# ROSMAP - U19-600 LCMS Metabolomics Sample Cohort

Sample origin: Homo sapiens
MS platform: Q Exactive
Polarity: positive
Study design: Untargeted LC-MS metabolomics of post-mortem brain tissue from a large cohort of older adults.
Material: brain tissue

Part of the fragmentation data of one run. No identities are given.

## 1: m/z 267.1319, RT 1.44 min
Mass	INTENSITY %
183.888	4
207.100	4
245.010	18
250.880	4
267.132	100

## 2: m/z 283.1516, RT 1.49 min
Mass	INTENSITY %
57.939	5
62.966	5
101.893	6
164.921	7
164.930	14
229.944	6
238.108	16
248.023	7
283.152	100

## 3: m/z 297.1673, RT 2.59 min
Mass	INTENSITY %
95.050	6
95.086	4
99.044	9
109.065	4
109.102	4
123.080	6
125.060	6
149.096	4
161.096	5
175.111	4
210.058	4
263.127	4
279.157	6
297.167	100

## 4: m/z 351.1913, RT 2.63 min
Mass	INTENSITY %
64.095	7
97.065	12
106.853	7
123.975	7
137.046	12
165.949	7
231.054	17
291.155	11
323.935	8
328.714	8
333.178	21
334.183	11
345.086	9
351.191	100

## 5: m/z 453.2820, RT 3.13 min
Mass	INTENSITY %
74.063	6
91.887	7
99.870	7
114.900	5
140.068	18
211.096	9
263.182	7
453.282	100

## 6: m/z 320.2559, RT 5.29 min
Mass	INTENSITY %
52.004	2
65.900	2
91.888	6
101.960	3
109.102	3
128.155	3
191.224	3
202.181	3
245.853	3
303.232	4
311.372	3
320.257	100

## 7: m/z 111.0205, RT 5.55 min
Mass	INTENSITY %
56.966	4
60.045	3
72.938	5
77.999	11
87.005	100
88.005	54
89.003	27
90.948	3
96.010	11
97.010	22
98.008	10

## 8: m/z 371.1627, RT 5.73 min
Mass	INTENSITY %
73.048	9
74.097	5
90.977	23
91.058	15
91.887	5
105.066	5
136.880	4
139.898	4
167.890	4
177.171	5
276.949	4
308.952	5
358.809	4
371.162	100

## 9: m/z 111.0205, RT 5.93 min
Mass	INTENSITY %
72.938	4
77.999	10
87.005	100
88.005	77
89.002	35
90.948	3
96.010	9
97.010	41
98.008	15

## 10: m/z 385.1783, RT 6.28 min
Mass	INTENSITY %
90.903	4
90.977	12
91.887	9
106.985	4
169.966	4
172.014	4
197.112	4
211.812	4
223.255	4
284.238	4
304.151	5
317.207	22
318.210	8
385.178	100

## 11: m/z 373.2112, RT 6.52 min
Mass	INTENSITY %
57.015	4
59.007	3
85.971	4
90.977	26
91.888	8
126.119	4
140.126	4
319.254	5
368.771	4
373.212	100

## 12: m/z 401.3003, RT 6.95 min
Mass	INTENSITY %
91.888	10
150.176	6
251.015	6
262.914	5
270.756	5
273.241	6
276.912	6
373.180	6
401.300	100

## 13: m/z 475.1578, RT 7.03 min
Mass	INTENSITY %
55.962	5
90.977	100
112.074	7
177.920	8
195.099	25
202.250	7
248.971	10
251.047	9
309.277	13
327.227	18
448.043	9

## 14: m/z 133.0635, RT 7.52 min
Mass	INTENSITY %
65.027	6
72.081	7
89.003	66
90.001	8
92.037	10
93.045	17
94.053	9
98.008	27
100.006	7
101.012	8
117.960	17
125.838	5
125.990	6
133.064	100

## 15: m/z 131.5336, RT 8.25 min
Mass	INTENSITY %
78.999	3
88.005	100
89.002	45
97.010	43
98.008	21
100.014	5
115.964	38
116.972	5
117.960	16

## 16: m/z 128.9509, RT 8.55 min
Mass	INTENSITY %
77.999	12
86.007	7
87.005	100
96.010	9
111.969	5
113.964	71
